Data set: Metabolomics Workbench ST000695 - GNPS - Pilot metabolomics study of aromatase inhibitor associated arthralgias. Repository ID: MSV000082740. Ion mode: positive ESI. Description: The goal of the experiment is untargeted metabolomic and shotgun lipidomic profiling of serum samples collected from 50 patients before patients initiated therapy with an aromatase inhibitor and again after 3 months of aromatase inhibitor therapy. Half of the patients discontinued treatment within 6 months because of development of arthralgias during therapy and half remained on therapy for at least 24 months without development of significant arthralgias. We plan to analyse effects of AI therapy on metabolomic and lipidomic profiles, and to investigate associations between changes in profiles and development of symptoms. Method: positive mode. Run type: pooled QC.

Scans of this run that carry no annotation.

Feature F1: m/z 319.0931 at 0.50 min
m/z,intensity
94.9303,18
136.9393,53
138.9388,100
176.8744,7
176.9368,9
218.9436,16
220.9448,46
236.9140,15
236.9250,7
274.9106,13

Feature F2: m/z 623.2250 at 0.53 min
m/z,intensity
219.1732,4
325.1000,13
337.0914,4
360.9722,5
376.9387,3
425.1409,20
427.1407,9
458.9454,4
540.9384,4
623.2246,100

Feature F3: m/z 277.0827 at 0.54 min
m/z,intensity
96.9240,2
98.9794,12
112.8970,18
133.0698,4
157.0163,16
157.0518,14
175.0259,5
217.0150,16
232.0663,5
277.0837,100

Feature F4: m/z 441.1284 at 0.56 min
m/z,intensity
119.0816,1
165.0911,6
195.0370,2
270.9492,1
432.2480,3
441.1343,100

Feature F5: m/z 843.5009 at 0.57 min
m/z,intensity
426.1320,2
427.1337,6
428.1406,6
429.1454,3
453.1671,11
454.1655,4
455.1673,15
456.1724,19
457.1705,16
843.5047,100

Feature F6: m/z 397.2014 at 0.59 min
m/z,intensity
91.0567,6
119.0864,75
133.0616,11
149.0213,7
181.0987,4
263.1326,18
336.9759,14
380.3065,3
397.2045,100

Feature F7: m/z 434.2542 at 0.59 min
m/z,intensity
107.0856,3
119.0857,36
120.0890,23
121.0924,7
135.0798,14
136.0836,11
282.1428,4
283.1449,7
416.2141,4
417.2175,100

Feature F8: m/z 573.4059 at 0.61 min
m/z,intensity
133.0849,4
259.0734,4
277.0774,2
453.1581,26
471.1643,4
513.1782,100
564.8936,10
573.3998,27

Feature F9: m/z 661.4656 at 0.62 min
m/z,intensity
247.0849,3
247.1703,4
363.0505,3
416.2075,4
425.1331,3
437.1929,5
453.1652,14
455.1777,5
652.9395,7
661.4655,100

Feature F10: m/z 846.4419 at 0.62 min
m/z,intensity
119.0858,13
135.0804,4
281.1384,9
415.2103,100
432.2374,41
846.4407,15

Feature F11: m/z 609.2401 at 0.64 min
m/z,intensity
116.9674,8
195.0358,100
609.2401,37

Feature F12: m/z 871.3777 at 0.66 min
m/z,intensity
453.1676,12
454.1692,25
455.1677,79
456.1707,100
457.1724,55
871.3773,29

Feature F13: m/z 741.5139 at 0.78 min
m/z,intensity
89.0588,1
101.0999,2
133.0832,2
189.1470,2
327.2248,2
327.2477,3
453.1675,28
455.1765,5
741.5104,100

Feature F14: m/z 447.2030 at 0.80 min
m/z,intensity
119.0859,15
133.1004,10
135.0809,17
165.0340,11
195.0353,8
297.1385,10
353.1951,20
391.1397,11
430.2278,67
447.2039,100

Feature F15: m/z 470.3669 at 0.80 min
m/z,intensity
59.0527,5
115.1105,3
145.1217,4
159.1352,11
173.1532,6
217.1827,5
263.1857,4
453.3443,36
461.8365,4
470.3675,100

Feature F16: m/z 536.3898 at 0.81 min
m/z,intensity
353.2385,4
395.1035,5
438.1999,15
451.1691,6
453.1660,7
454.1740,100
476.1543,6
519.2211,23
527.8706,4
536.3879,59

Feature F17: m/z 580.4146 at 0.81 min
m/z,intensity
89.0601,3
119.0868,3
131.1069,3
133.0863,3
145.1195,4
159.1382,4
177.1091,4
476.1471,9
571.8994,17
580.4169,100

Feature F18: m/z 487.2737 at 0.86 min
m/z,intensity
59.0626,14
59.0723,2
73.0794,1
195.0327,1
487.2798,100

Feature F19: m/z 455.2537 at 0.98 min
m/z,intensity
59.0626,25
119.0848,2
335.0539,1
453.7265,1
455.2555,100

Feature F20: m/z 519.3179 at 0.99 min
m/z,intensity
119.0867,18
135.0830,23
184.0715,36
298.1351,12
416.2142,54
437.1474,13
437.1874,100
461.2217,15
502.2284,41
502.2798,47

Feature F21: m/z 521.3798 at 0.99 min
m/z,intensity
59.0594,6
159.1314,5
217.1005,10
437.1982,9
448.1821,12
459.1750,9
459.2053,11
504.2102,15
504.2350,100
512.8784,37

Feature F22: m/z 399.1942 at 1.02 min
m/z,intensity
83.0506,6
119.0850,23
129.0675,3
175.0171,7
227.0493,15
283.1084,8
287.0698,23
338.9666,10
343.1292,100
399.1908,72

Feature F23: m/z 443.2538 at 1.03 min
m/z,intensity
59.0634,27
119.0885,14
120.0842,6
147.1217,7
178.1883,3
264.1315,5
397.2073,5
398.2002,27
426.3107,2
443.2556,100

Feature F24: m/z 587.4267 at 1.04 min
m/z,intensity
59.0542,7
159.1351,10
372.2290,4
527.1940,4
527.3001,8
527.3182,4
570.4172,9
570.4412,5
578.8964,10
587.4266,100

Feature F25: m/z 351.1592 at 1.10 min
m/z,intensity
179.0844,6
193.0644,86
231.0840,17
249.0905,29
259.0562,22
259.0914,30
277.0855,75
319.2257,16
351.1603,100

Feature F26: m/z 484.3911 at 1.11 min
m/z,intensity
133.0875,13
317.2432,12
327.1997,23
403.3614,23
413.3398,31
421.3656,12
431.3481,57
449.3564,40
467.3449,20
467.3716,100

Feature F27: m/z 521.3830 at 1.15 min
m/z,intensity
59.0502,7
185.0749,6
195.0364,8
218.1036,6
448.1459,11
448.1877,4
503.3256,9
504.2341,59
512.8646,16
521.3825,100

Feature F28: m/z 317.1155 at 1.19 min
m/z,intensity
71.0855,4
109.1002,4
196.9547,3
214.9542,3
256.9642,17
264.2399,12
282.2531,23
300.2602,5
300.2716,14
317.1155,100

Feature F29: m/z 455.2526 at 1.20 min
m/z,intensity
59.0626,97
89.0583,3
149.0241,6
419.3575,11
437.2151,4
455.2531,100

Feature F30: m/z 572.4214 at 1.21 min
m/z,intensity
59.0513,3
89.0576,2
159.1401,7
221.1357,2
353.2190,3
415.2601,6
555.3912,3
555.4124,14
563.9038,14
572.4241,100

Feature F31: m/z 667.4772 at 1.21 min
m/z,intensity
101.0970,1
133.0887,6
159.1465,3
195.0343,3
240.0989,1
274.2687,2
570.4656,7
650.4304,13
658.9588,7
667.4793,100

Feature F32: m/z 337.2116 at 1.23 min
m/z,intensity
59.0626,100
133.0648,16
147.0406,4
216.9559,5
277.0304,13
279.0888,11
301.1645,4
337.2149,83

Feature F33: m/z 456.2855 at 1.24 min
m/z,intensity
59.0628,12
60.0609,2
156.1390,17
176.7868,1
183.1252,1
337.1975,1
358.9677,3
403.3206,3
447.3408,3
456.2880,100

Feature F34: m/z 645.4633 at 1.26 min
m/z,intensity
160.1390,3
173.1506,3
203.1640,3
232.1985,3
275.2258,5
314.7371,3
399.1818,3
628.4816,4
636.9607,14
645.4723,100

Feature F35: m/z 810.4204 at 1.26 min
m/z,intensity
207.1028,4
263.1243,7
395.9355,2
397.1993,100
414.2269,7
616.1429,3
616.1769,34
793.5187,9
793.5426,4
810.4219,7

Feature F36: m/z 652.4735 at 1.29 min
m/z,intensity
59.0631,7
184.0725,15
397.2034,4
513.1385,4
592.2134,3
592.2905,27
592.3194,3
625.2126,10
643.9622,10
652.4712,100

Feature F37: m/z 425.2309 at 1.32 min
m/z,intensity
85.0304,53
99.0427,12
133.0652,100
135.0872,22
141.0908,6
144.1010,29
187.1095,14
233.1147,44
246.2303,12
291.1600,68

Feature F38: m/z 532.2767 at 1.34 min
m/z,intensity
104.1067,7
263.2390,2
283.2581,5
318.2700,4
435.3679,11
452.3908,5
473.1920,10
473.2161,3
521.3371,8
532.2803,100

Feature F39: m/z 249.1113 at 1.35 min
m/z,intensity
69.0352,3
77.0382,3
99.0478,5
105.0707,18
107.0832,3
133.0655,100
151.0898,2
219.1163,4
231.1041,5
249.1131,20

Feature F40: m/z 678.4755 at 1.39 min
m/z,intensity
133.0828,1
177.1102,2
209.1192,2
291.2405,5
335.2522,2
499.2122,3
558.2800,2
618.3018,18
661.4438,20
678.4758,100

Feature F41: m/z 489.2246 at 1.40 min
m/z,intensity
59.0636,55
119.0868,9
133.0640,16
237.0862,6
249.1115,29
250.1118,24
310.1776,17
416.2202,23
472.2738,21
489.2253,100

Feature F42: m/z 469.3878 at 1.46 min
m/z,intensity
291.2342,11
349.1692,13
349.3447,9
367.3550,13
397.3484,12
405.3705,9
415.3573,69
433.3644,77
451.3764,10
469.3887,100

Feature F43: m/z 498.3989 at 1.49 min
m/z,intensity
184.0735,100
185.0762,54
186.0779,39
239.1522,8
327.2055,13
390.9865,8
478.3310,7
480.3318,8
481.3733,25
498.4033,48

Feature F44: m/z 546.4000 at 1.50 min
m/z,intensity
104.1077,4
124.9994,4
133.0869,5
184.0732,100
185.0763,5
247.2068,5
291.2281,8
403.2290,7
528.3374,15
529.3707,38

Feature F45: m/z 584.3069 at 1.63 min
m/z,intensity
104.1083,5
195.0390,3
196.0404,2
371.2253,2
496.3532,2
497.3433,3
525.2418,21
549.4409,2
549.4606,2
584.3079,100

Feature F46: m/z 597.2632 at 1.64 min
m/z,intensity
59.0617,5
104.1054,6
116.9681,9
195.0362,100
496.3376,13
497.3540,7
498.3400,7
518.3267,5
535.2652,8
535.2833,24

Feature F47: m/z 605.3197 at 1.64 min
m/z,intensity
59.0624,9
184.0734,12
217.0172,11
411.0445,18
508.3212,5
529.3457,5
546.3409,11
547.3546,100
588.4155,10
605.3198,88

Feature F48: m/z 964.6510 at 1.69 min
m/z,intensity
459.2413,7
459.2614,3
496.3434,12
518.3198,100
520.3175,2
964.6645,5

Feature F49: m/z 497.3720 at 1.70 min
m/z,intensity
86.0976,4
104.1080,24
105.1104,6
124.9995,7
184.0734,100
185.0762,31
314.2763,7
420.2582,3
479.3318,50
495.7534,4

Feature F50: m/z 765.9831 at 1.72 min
m/z,intensity
104.1050,3
459.2462,22
518.3214,100
765.9895,21

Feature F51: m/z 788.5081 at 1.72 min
m/z,intensity
475.2164,3
482.7451,3
515.8183,5
518.3129,5
534.2859,12
534.3199,3
661.4113,3
728.3177,20
770.4467,2
788.5100,100

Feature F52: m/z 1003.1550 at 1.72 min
m/z,intensity
184.0816,2
478.3433,3
496.3386,8
518.3087,2
518.3399,2
991.6450,3
991.6657,6
992.6690,2
992.6973,3
1003.1606,100

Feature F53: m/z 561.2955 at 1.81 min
m/z,intensity
59.0620,19
86.0999,5
104.1074,20
105.1090,6
433.1547,6
501.1882,14
501.2302,21
502.2390,100
544.3488,5
559.5363,8

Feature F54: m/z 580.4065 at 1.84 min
m/z,intensity
184.0733,13
504.3397,6
522.3538,100
580.4035,12

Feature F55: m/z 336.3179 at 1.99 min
m/z,intensity
57.0733,5
67.0553,4
89.0611,24
95.0883,3
133.0862,9
147.1186,5
151.0969,100
169.1554,3
301.2929,7
319.2872,69

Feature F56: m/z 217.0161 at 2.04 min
m/z,intensity
83.0554,3
98.9768,11
111.0462,3
118.0932,3
127.0710,4
158.0129,3
173.0770,2
173.0863,3
175.9865,4
217.0189,100

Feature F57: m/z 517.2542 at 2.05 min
m/z,intensity
59.0644,18
113.0953,10
119.0865,34
131.0108,17
133.0695,14
195.0354,9
197.0758,4
458.2910,100
500.3253,34
517.2501,32

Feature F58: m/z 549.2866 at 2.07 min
m/z,intensity
59.0631,15
104.1083,23
119.0848,21
120.0881,12
184.0738,39
489.2438,10
490.2415,63
531.3604,21
532.2744,100
547.5998,11

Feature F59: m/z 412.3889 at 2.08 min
m/z,intensity
59.0629,91
149.0329,16
232.9863,22
250.9892,18
292.9970,41
354.3359,12
377.3366,12
395.2314,21
395.2535,25
412.3861,100

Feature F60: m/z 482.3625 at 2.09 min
m/z,intensity
89.0608,13
104.1077,4
133.0864,21
177.1118,11
195.1222,3
239.1489,3
283.1751,100
465.3755,28
